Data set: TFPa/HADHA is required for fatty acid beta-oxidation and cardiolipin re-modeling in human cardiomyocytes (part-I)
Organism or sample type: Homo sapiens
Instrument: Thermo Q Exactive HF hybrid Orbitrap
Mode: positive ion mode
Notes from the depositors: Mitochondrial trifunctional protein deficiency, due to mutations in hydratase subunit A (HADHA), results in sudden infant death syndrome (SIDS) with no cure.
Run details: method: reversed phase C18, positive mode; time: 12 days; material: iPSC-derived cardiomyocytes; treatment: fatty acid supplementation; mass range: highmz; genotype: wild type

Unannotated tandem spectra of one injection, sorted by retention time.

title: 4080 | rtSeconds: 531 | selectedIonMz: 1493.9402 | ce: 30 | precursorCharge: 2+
m/z (Th),INTENSITY
81.0699,228
83.0857,36
91.0540,38
93.0698,39
95.0855,206
107.0857,35
109.1014,33
123.1168,40
142.9483,37
147.1171,36
149.8849,32
198.9746,412
202.6176,29
263.2386,45
278.9406,996
296.9511,410
304.1904,56
304.2304,68
461.2036,312
597.2000,105
599.5029,651
712.2353,45
741.4416,176
877.4348,465
895.4464,843
1283.3014,33
1380.5996,35
1493.9476,999

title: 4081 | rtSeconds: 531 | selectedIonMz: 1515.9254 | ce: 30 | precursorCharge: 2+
m/z (Th),INTENSITY
99.9320,24
130.5166,22
168.4306,24
172.7096,21
198.9747,64
260.9324,70
278.9402,152
300.9238,71
304.2059,90
340.9541,26
461.2044,269
517.2345,29
575.2164,20
597.1961,550
597.2961,27
619.1783,340
797.4756,72
877.4339,26
899.4189,999
900.4182,20
917.4203,29
1213.7123,66
1235.6942,85
1515.9291,874
1566.4259,23

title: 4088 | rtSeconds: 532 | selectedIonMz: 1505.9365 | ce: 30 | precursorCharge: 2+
m/z (Th),INTENSITY
81.0697,135
95.0852,139
109.1016,92
198.9740,417
260.9306,112
278.9401,999
296.9507,372
304.1936,259
304.2342,144
461.2052,634
597.1959,922
598.2000,127
599.5013,444
600.5027,194
619.1757,300
712.0315,124
877.4310,182
895.4427,441
896.4442,166
899.4194,882
900.4183,477
958.0592,100
1493.9302,175
1494.9285,419
1515.9025,370
1516.9275,553
1517.9037,404
2657.8340,111

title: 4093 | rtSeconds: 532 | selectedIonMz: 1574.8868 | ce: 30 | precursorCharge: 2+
m/z (Th),INTENSITY
95.6616,184
106.5001,173
116.5497,190
300.9213,230
304.1980,999
304.2329,225
469.6732,216
597.1968,326
619.1735,250
710.5949,320
899.4164,855
900.4181,450
925.9296,221
1433.2318,231
1449.3893,265
1516.9088,397
1542.8267,239
1574.8816,346
2052.1558,230

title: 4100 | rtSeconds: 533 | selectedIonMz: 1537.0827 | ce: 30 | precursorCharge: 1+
m/z (Th),INTENSITY
81.0699,71
88.1121,999
95.0856,71
129.6834,50
137.2389,48
210.6864,55
290.9427,52
304.2209,198
599.5038,723
634.4708,52
1098.2386,58
1475.0610,51

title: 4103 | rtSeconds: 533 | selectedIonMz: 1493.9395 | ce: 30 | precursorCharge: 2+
m/z (Th),INTENSITY
81.0700,222
93.0699,83
95.0858,132
99.4905,26
107.0855,31
109.1012,103
121.1008,52
123.1168,62
124.9377,31
165.9873,43
198.9748,323
260.9313,32
263.2378,59
274.9687,23
278.9408,949
296.9511,399
304.2262,65
461.2039,185
597.1964,111
599.5036,903
615.2065,32
741.4448,194
877.4355,496
895.4469,857
899.4178,31
1213.6954,59
1493.9419,999
1515.9081,32

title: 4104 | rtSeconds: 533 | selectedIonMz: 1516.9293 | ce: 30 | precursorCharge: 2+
m/z (Th),INTENSITY
84.2827,26
97.4759,31
103.2494,27
198.9743,92
260.9306,109
278.9409,163
300.9231,114
304.2194,107
461.2030,237
462.2034,37
526.1036,27
597.1953,485
598.2021,171
599.5034,34
619.1826,255
620.1801,90
666.5480,26
710.6143,27
797.4699,32
798.4716,31
899.2346,26
899.4183,611
900.4227,475
1181.4054,26
1235.6558,29
1236.6742,89
1516.9241,999
1712.6766,32

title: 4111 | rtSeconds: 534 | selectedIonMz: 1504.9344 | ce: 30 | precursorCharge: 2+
m/z (Th),INTENSITY
81.0699,108
95.0855,123
155.3130,82
161.5132,75
198.9745,474
260.9320,118
278.9413,999
296.9519,173
304.2120,431
461.2027,630
597.1970,626
598.1915,113
599.5032,459
600.5115,155
615.1845,81
619.1793,141
712.0153,123
877.4369,337
895.4490,519
896.4362,98
899.4183,949
900.4203,154
1493.9287,473
1494.9331,410
1515.9324,740
1516.9348,550
1785.0148,89
2025.3182,90

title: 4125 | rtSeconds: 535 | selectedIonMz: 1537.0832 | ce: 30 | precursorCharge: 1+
m/z (Th),INTENSITY
81.3676,119
88.1122,999
89.7037,111
101.2885,121
112.5840,114
158.6613,107
233.1868,119
304.1929,312
304.2322,233
398.2809,133
599.5031,888

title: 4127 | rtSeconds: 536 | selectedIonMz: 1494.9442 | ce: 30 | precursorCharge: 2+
m/z (Th),INTENSITY
79.0542,61
81.0699,266
93.0701,79
95.0856,228
109.1014,89
123.1167,52
124.9379,53
142.9484,60
198.9743,368
260.9318,53
263.2376,55
274.9693,89
278.9407,999
296.9511,370
304.2179,65
461.2036,195
597.1976,147
598.1996,57
599.5033,796
600.5062,335
741.4438,95
742.4448,113
877.4358,258
878.4389,241
895.4470,509
896.4522,420
899.4211,60
1494.9475,947

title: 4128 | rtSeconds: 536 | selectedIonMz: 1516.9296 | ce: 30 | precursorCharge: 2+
m/z (Th),INTENSITY
164.9308,33
168.5423,23
198.9751,75
260.9307,84
278.9422,159
300.9225,114
304.2001,54
340.9559,29
461.2043,265
462.2079,82
495.2498,20
575.2164,25
597.1960,575
598.1985,203
599.5023,25
619.1784,290
620.1822,129
710.6657,19
797.4708,59
798.4698,23
877.4472,23
899.4183,734
900.4222,576
1213.7157,24
1214.6979,78
1235.6995,30
1236.6851,87
1516.9288,999

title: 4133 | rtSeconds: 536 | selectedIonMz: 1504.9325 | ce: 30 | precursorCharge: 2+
m/z (Th),INTENSITY
81.0698,163
95.0852,70
124.9374,72
198.9743,360
260.9287,70
278.9409,969
296.9513,280
304.2266,190
461.2028,454
597.1968,619
598.1971,89
599.5016,508
600.5087,76
619.1757,268
627.3191,77
797.4654,79
877.4431,382
878.4370,162
895.4483,532
899.4164,999
900.4226,330
1213.7054,70
1235.6741,67
1493.9224,322
1494.9249,241
1515.9369,478
1516.9359,440
1517.9192,63

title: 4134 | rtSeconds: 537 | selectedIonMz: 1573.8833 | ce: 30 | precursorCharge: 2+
m/z (Th),INTENSITY
72.7344,67
180.5389,73
304.2065,423
461.2048,170
597.1951,424
619.1755,264
710.6429,110
899.4206,999
1031.6304,83
1515.9178,446
1573.8992,559
1686.3059,84

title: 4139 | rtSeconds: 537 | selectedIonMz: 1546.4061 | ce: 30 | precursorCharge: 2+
m/z (Th),INTENSITY
142.9589,122
188.9228,139
278.9413,446
300.9231,129
352.0190,128
461.2045,498
487.0697,118
515.3797,136
597.1938,687
598.1946,137
619.1744,758
620.1774,204
698.8612,129
710.6073,152
899.4137,999
900.4120,627
1516.9196,183
1607.4595,130

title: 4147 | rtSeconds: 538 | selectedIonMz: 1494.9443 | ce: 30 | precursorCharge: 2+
m/z (Th),INTENSITY
79.0544,52
81.0700,241
93.0701,91
95.0856,172
109.1015,96
121.1014,52
133.1012,54
142.9487,70
198.9743,317
260.9313,57
263.2376,59
274.9705,60
278.9406,999
296.9512,384
304.1998,51
461.2021,188
462.2105,73
597.1973,78
599.5027,501
600.5065,332
626.5240,53
741.4467,89
742.4462,89
877.4351,230
878.4405,219
895.4456,410
896.4481,374
1494.9456,865

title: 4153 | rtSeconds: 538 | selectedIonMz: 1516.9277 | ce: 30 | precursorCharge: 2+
m/z (Th),INTENSITY
80.5948,19
135.3154,20
140.8305,22
164.9301,22
168.5419,30
198.9752,84
202.0888,18
260.9316,98
278.9404,205
300.9237,104
304.2178,93
340.9547,30
461.2035,267
462.2090,103
495.2513,19
517.2366,24
597.1962,558
598.1989,199
619.1795,288
620.1811,143
797.4761,39
798.4786,28
899.4184,594
900.4240,518
1213.6985,23
1214.7170,75
1236.6881,64
1516.9274,999

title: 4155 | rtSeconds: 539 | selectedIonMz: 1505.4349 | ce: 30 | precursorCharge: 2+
m/z (Th),INTENSITY
81.0698,274
95.0855,74
122.7794,67
136.4649,84
198.9738,277
278.9401,849
296.9506,166
304.2165,414
450.5872,65
461.2040,311
597.1945,640
598.2071,67
599.4996,494
600.5038,93
619.1741,355
712.6583,128
741.4371,83
877.4310,301
878.4326,110
895.4404,447
896.4408,98
899.4180,999
900.4159,157
1493.9238,352
1494.9304,331
1515.9364,660
1516.9241,587
2013.7477,107

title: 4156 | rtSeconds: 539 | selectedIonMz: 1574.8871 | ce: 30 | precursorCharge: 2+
m/z (Th),INTENSITY
109.0322,137
147.9044,158
156.5203,149
260.9304,154
304.2207,528
461.2045,251
597.1943,850
598.2018,158
619.1768,582
710.6133,167
785.1688,150
880.4691,142
899.4159,999
900.4128,704
1516.9036,572
1567.3514,156
1618.6663,139
1718.7439,207

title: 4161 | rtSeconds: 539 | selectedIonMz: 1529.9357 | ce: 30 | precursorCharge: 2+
m/z (Th),INTENSITY
74.3639,132
103.4436,131
105.0389,115
106.2952,126
118.3883,113
122.3569,122
192.4111,129
194.1204,163
198.9736,147
278.9416,300
304.2025,599
391.9886,135
461.2043,541
475.2939,130
557.4469,146
597.1945,785
598.1993,254
619.1767,500
623.2130,149
710.5228,185
899.4177,999
900.4210,287
1516.8843,194
1529.9384,219
1858.2961,172
2519.5439,148

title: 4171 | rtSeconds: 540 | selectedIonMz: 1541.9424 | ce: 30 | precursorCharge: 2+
m/z (Th),INTENSITY
70.3125,52
79.0956,54
118.4017,56
135.1428,53
155.4507,51
156.0598,53
171.8638,50
196.5732,55
260.9294,58
278.9402,83
300.9230,60
304.2221,191
461.2020,202
462.5603,53
522.1403,62
597.1934,500
619.1744,224
623.2089,195
666.8190,52
710.6102,72
821.4971,53
899.4152,409
925.4269,478
1541.9447,999

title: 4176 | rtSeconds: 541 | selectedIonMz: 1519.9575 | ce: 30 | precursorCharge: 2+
m/z (Th),INTENSITY
81.0699,221
95.0856,117
198.9743,287
212.5090,54
278.9406,999
296.9501,401
304.2127,300
461.2024,211
477.4039,61
597.1939,95
599.5001,453
625.5154,263
626.0388,57
674.3937,62
712.1805,74
741.4434,75
877.4226,76
895.4537,349
903.4401,111
921.4587,357
970.4338,63
1097.7489,60
1133.9657,55
1519.9590,977
1645.1428,54
2221.3857,61
2501.0469,56
2836.2610,66

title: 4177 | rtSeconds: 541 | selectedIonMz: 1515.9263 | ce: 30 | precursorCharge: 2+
m/z (Th),INTENSITY
73.2938,34
162.1707,44
198.9742,41
222.9879,34
260.9298,42
278.9399,161
300.9227,49
304.1912,95
304.2318,65
402.8664,41
444.6387,43
461.2044,341
597.1970,559
619.1743,282
710.6574,40
797.4547,46
899.4190,999
1126.4867,38
1213.6829,70
1235.6577,71
1515.9213,864
1885.0809,47

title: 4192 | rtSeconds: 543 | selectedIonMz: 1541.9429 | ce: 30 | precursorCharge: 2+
m/z (Th),INTENSITY
77.5365,64
165.0683,67
198.9756,113
217.0587,73
300.9225,99
304.2303,148
461.2034,172
597.1950,559
619.1799,275
623.2151,149
645.1876,102
710.5554,90
779.2538,74
899.4200,583
925.4316,609
1541.9393,999
2877.2349,85

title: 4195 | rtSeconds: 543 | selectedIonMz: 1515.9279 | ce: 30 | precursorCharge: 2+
m/z (Th),INTENSITY
113.4774,51
141.4567,51
164.7912,53
252.9258,48
278.9402,75
300.9261,57
304.1900,64
304.2246,135
461.2048,217
597.1977,552
619.1813,202
710.6031,84
797.4637,63
899.4163,790
1515.9227,999
1745.3771,54
2226.5205,55

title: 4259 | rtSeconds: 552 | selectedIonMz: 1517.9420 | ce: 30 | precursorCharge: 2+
m/z (Th),INTENSITY
147.7604,34
198.9739,35
204.6084,35
260.9300,58
278.9414,145
300.9214,40
304.2096,193
335.8207,30
346.7341,29
368.8326,31
461.2036,197
462.5702,30
463.2159,71
597.1953,420
599.2083,192
619.1758,187
621.1865,74
712.0152,51
858.8801,32
899.4164,528
900.4193,70
901.4328,491
1215.7117,51
1517.9417,999
1520.9567,36
1538.2089,37

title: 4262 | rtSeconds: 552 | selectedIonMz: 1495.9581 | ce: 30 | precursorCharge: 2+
m/z (Th),INTENSITY
81.0701,210
93.0701,52
95.0858,200
121.1015,46
142.9475,40
143.7610,36
198.9747,397
241.7347,37
278.9409,986
296.9508,462
304.1913,69
304.2257,92
340.6723,43
461.2043,171
599.5009,269
601.5176,288
710.5762,61
728.3397,42
741.4465,50
743.4530,57
877.4334,225
879.4440,265
895.4443,349
897.4637,437
1042.5627,37
1093.7009,46
1495.9624,999
1750.6090,45

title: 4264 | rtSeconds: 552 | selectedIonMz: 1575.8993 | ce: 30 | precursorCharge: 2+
m/z (Th),INTENSITY
115.9396,111
128.0286,113
156.3099,109
198.6535,133
246.3494,116
265.8591,112
278.9409,166
304.1911,257
304.2321,249
354.1233,139
461.2040,165
468.1973,111
597.1942,595
599.2076,242
619.1797,204
710.5549,195
899.4213,999
901.4274,738
1231.1332,132
1517.9150,667
1575.8812,952

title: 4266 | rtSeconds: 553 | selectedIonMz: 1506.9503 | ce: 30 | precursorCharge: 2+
m/z (Th),INTENSITY
81.0702,222
177.7577,109
198.9743,202
220.2738,110
260.9295,122
278.9419,999
294.4698,111
296.9513,237
304.2143,496
304.3416,110
326.2860,135
350.0971,111
461.2021,164
508.8268,107
597.1940,527
599.5044,162
601.5205,201
619.1777,153
666.2616,118
710.5828,195
895.4615,299
899.4146,515
901.4371,459
954.8061,105
1495.9479,528
1496.9402,200
1517.9404,884
1518.9341,193

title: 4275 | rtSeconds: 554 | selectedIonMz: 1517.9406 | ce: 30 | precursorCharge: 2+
m/z (Th),INTENSITY
73.1228,20
88.7687,18
164.9301,28
168.6532,33
198.9749,78
227.6071,19
260.9310,99
278.9396,190
300.9233,95
304.1873,44
304.2274,76
340.9566,28
461.2031,186
463.2222,105
597.1963,497
599.2114,215
619.1805,271
621.1983,100
797.4792,39
899.4173,659
900.4290,44
901.4332,639
1215.7133,86
1237.6991,110
1446.4065,27
1517.9431,999

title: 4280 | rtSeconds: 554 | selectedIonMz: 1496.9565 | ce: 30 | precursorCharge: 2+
m/z (Th),INTENSITY
81.0700,272
83.0856,41
95.0856,180
107.0857,40
109.1012,115
121.1009,80
123.1162,44
142.9482,45
198.9741,388
278.9403,869
296.9513,365
304.2277,43
461.2031,120
597.1906,92
599.5013,175
600.5062,223
601.5176,218
602.5211,152
628.5364,105
877.4344,83
878.4304,91
879.4437,93
880.4500,112
895.4451,220
896.4542,200
897.4683,175
898.4724,145
1496.9614,999

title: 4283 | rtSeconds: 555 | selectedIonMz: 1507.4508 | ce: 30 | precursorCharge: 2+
m/z (Th),INTENSITY
81.0701,159
109.1018,114
198.9753,149
278.9410,999
296.9508,222
304.1942,335
304.2340,192
461.2022,225
522.0281,105
597.1930,230
599.2118,188
599.5037,186
601.5148,200
619.1806,155
712.7026,191
717.8773,111
895.4372,227
897.4717,170
899.4147,453
900.4410,155
901.4335,215
1035.6731,98
1495.9349,517
1496.9357,207
1517.9244,496
1518.9276,492
1933.6532,112
2784.2419,128

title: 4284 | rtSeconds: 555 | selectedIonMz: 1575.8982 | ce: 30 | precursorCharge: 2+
m/z (Th),INTENSITY
72.7318,130
80.9480,128
84.9274,158
92.4580,133
105.4428,143
139.9977,135
213.7596,139
221.2254,130
237.9665,133
304.2207,612
390.6929,140
597.1980,539
599.2082,164
619.1816,215
899.4192,999
901.4235,667
1517.9121,843
2636.5925,141

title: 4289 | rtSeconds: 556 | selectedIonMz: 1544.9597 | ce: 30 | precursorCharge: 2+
m/z (Th),INTENSITY
127.2714,51
156.2910,58
198.9741,102
201.4051,50
216.3577,61
260.9294,67
278.9414,108
300.9244,66
304.2011,236
461.2050,170
525.9354,51
597.1938,330
598.1970,96
619.1812,95
625.2258,105
647.2141,92
710.5909,73
899.4222,364
900.4151,276
927.4420,335
928.4469,339
1033.8853,56
1105.3309,59
1544.9567,999

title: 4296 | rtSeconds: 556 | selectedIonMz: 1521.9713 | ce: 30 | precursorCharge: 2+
m/z (Th),INTENSITY
81.0698,166
93.0694,41
95.0855,150
109.1013,36
114.6350,36
123.1169,36
124.9373,44
198.9742,312
278.9413,743
296.9520,314
304.2119,171
367.7276,40
461.2037,150
489.2361,49
599.5031,256
601.5164,45
627.5333,183
628.8611,36
712.1799,37
741.4451,45
877.4302,214
895.4459,385
905.4574,179
923.4899,247
1521.9767,999
1545.9518,44
2194.0610,38
2630.7886,39

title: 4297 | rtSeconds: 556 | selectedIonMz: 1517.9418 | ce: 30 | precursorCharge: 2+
m/z (Th),INTENSITY
116.6159,30
121.2554,33
123.3224,32
135.6562,32
150.8522,39
175.0671,36
198.9751,44
278.9410,193
300.9214,61
304.1952,118
356.7632,31
461.2034,278
463.2173,58
597.1982,384
599.2117,202
619.1760,249
621.1959,63
753.0709,33
797.4485,38
899.4216,528
901.4315,494
1215.6674,35
1237.6908,64
1517.9426,999
1562.5396,36
2256.7122,35

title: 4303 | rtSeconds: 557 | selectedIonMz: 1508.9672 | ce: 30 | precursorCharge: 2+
m/z (Th),INTENSITY
87.3734,170
105.7324,185
112.4751,195
141.5255,183
198.9746,241
278.9409,999
296.9522,269
304.1912,371
304.2270,425
410.4489,212
461.2032,252
599.4941,256
710.6141,216
845.2358,190
895.4466,215
1164.7863,222
1425.4969,204
1495.9410,256
1982.7404,249
2456.3875,216

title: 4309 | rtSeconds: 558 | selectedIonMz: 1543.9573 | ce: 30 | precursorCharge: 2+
m/z (Th),INTENSITY
83.9427,42
101.1549,42
108.9860,46
162.9753,44
196.1021,49
227.9574,46
260.9314,53
265.5089,47
278.9422,102
300.9209,50
304.1932,206
340.9541,48
461.2031,231
489.2346,51
597.1974,495
619.1750,301
625.2264,209
647.4985,52
713.0068,164
815.3909,49
874.7484,47
899.4182,544
927.4487,632
989.7150,56
1246.4126,47
1263.6918,60
1543.9602,999

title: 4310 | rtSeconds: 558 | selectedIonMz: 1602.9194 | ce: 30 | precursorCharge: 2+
m/z (Th),INTENSITY
106.2765,224
136.5907,225
146.7722,244
304.2245,979
333.3567,247
619.1810,309
625.2155,281
657.5083,254
712.3505,511
899.4139,572
900.4214,327
927.8005,287
1014.0182,307
1199.7622,276
1544.9224,999
1602.9039,532

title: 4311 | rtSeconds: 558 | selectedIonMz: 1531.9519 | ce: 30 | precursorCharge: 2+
m/z (Th),INTENSITY
70.4087,214
203.2844,199
243.7642,259
278.9398,417
304.1993,760
426.3087,227
597.1936,967
619.1753,404
625.3663,220
709.5876,263
710.5698,300
844.5674,258
845.3571,252
899.4096,999
901.4374,352
927.4459,311
928.4448,241
1518.9065,261
1543.9302,292
2014.3409,241

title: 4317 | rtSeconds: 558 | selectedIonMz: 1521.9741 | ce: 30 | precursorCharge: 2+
m/z (Th),INTENSITY
81.0700,229
95.0858,199
97.1013,73
100.6389,50
109.1010,113
125.5242,50
142.9479,58
198.9743,399
238.5553,51
244.4936,50
247.7608,55
278.9406,999
296.9513,558
304.2202,254
461.2055,152
597.1968,76
599.5032,260
601.5195,78
627.5318,303
741.4387,90
769.4679,61
877.4261,96
895.4495,359
905.4612,189
923.4749,293
1072.3398,58
1521.9716,893
1624.6237,58

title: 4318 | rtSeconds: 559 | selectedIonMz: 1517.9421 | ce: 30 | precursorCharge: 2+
m/z (Th),INTENSITY
75.2520,56
114.1513,50
115.5248,57
129.9466,50
131.6384,50
147.5816,50
151.9335,56
198.9751,75
207.1501,57
278.9420,98
300.9202,58
304.1988,165
310.6545,53
438.3851,57
461.2022,121
463.2173,70
463.9601,50
485.3528,61
597.1940,427
599.2076,109
619.1743,114
723.7086,70
899.4191,456
901.4278,499
1066.5989,56
1237.6943,68
1517.9352,999
2202.5083,70

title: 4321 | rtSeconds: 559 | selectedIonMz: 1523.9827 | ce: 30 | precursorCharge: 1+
m/z (Th),INTENSITY
71.0997,89
77.4933,83
79.0541,94
81.0698,133
83.0119,111
95.0851,116
123.1172,122
169.7114,103
184.2228,102
198.9736,205
277.2627,101
278.9413,999
296.9518,176
304.1870,203
304.2294,222
345.2413,99
361.9394,115
488.0996,105
508.5863,150
538.7668,103
851.4477,118
923.4534,132

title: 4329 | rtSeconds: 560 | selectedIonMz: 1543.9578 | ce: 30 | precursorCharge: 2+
m/z (Th),INTENSITY
114.3193,43
278.9404,203
300.9211,82
304.2084,251
340.9529,55
356.7043,42
410.3622,41
461.2017,233
489.2318,53
597.1971,422
619.1779,229
625.2261,188
647.2046,47
680.7370,43
899.4197,407
901.4283,47
925.4305,68
927.4503,427
1263.7029,69
1314.8380,44
1376.4595,47
1543.9548,999
1956.1449,50
2640.7178,58

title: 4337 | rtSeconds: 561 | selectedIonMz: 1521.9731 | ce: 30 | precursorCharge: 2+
m/z (Th),INTENSITY
81.0699,139
95.0857,147
109.3032,61
135.1163,68
142.9487,73
187.4759,55
187.7008,72
198.9748,360
278.9400,999
296.9513,385
304.2154,348
339.8500,59
344.6816,60
461.2002,77
489.2235,61
599.5004,126
627.5240,122
768.8521,65
774.7246,62
895.4538,108
905.4577,73
921.4598,61
923.4694,136
1521.9653,808
1691.6464,80

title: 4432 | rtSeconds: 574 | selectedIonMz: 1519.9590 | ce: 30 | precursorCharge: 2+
m/z (Th),INTENSITY
76.7971,64
76.9076,56
208.4113,54
278.9402,134
304.2266,225
541.0560,65
597.1961,104
599.2089,336
621.1910,244
669.1513,65
712.1745,70
901.4376,783
975.7947,73
1519.9568,999

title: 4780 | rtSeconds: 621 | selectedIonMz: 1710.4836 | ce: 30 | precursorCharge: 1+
m/z (Th),INTENSITY
81.0698,57
83.2115,41
93.2224,38
94.8545,39
96.7796,40
119.0049,40
158.7468,55
161.0395,41
166.5164,42
175.8057,44
293.0217,49
304.1930,232
304.2346,100
364.2999,58
575.4947,59
597.4810,74
713.5668,93
718.8228,44
853.7246,683
854.7285,671
879.7396,999
880.7437,953
1260.2800,51

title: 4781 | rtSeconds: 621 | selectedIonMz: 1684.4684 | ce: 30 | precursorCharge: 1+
m/z (Th),INTENSITY
117.2398,63
152.5466,67
304.1993,225
315.3485,72
414.8698,65
710.5627,82
828.7115,104
853.7270,965
854.7269,999
879.7339,410
880.7370,301

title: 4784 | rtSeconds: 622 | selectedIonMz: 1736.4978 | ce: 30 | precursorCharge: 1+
m/z (Th),INTENSITY
82.9586,32
95.0854,45
112.0952,34
113.9535,34
114.1705,33
130.0123,35
158.0384,32
158.7703,42
272.2567,36
304.2142,220
427.4519,35
597.4892,55
713.6697,44
853.7230,77
854.7208,177
879.7397,999
880.5607,53
880.7433,974
905.7473,223
906.7590,271
921.6371,36

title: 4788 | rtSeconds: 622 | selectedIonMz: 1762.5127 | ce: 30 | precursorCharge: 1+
m/z (Th),INTENSITY
81.0700,60
100.6360,59
146.8505,59
225.2146,54
262.6118,59
266.6747,54
304.1982,282
552.1857,54
597.4845,62
601.5139,68
879.7392,853
880.7479,717
905.7554,999
906.7552,895
1188.1031,55
1412.3121,66

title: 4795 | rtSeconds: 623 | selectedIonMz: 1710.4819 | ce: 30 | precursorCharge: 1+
m/z (Th),INTENSITY
71.2146,30
81.0698,44
95.0854,37
97.8564,38
187.7741,31
230.7928,28
295.8816,31
304.2176,146
356.1388,30
575.4965,111
597.4888,106
598.4890,38
672.0671,32
710.5447,51
853.7241,688
854.7265,711
879.7418,999
880.7444,974
1183.5933,32
1370.7124,32

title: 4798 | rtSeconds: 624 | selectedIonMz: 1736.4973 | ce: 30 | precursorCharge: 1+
m/z (Th),INTENSITY
95.0857,75
97.7452,29
97.8570,26
121.1018,25
173.7458,25
304.1933,56
351.2305,21
575.5040,27
577.5196,30
597.4826,42
598.4885,24
599.4979,26
601.5178,36
623.5031,77
853.7225,146
854.7286,191
872.2556,24
879.7413,921
880.7444,999
905.7551,306
906.7630,345
1316.7335,23
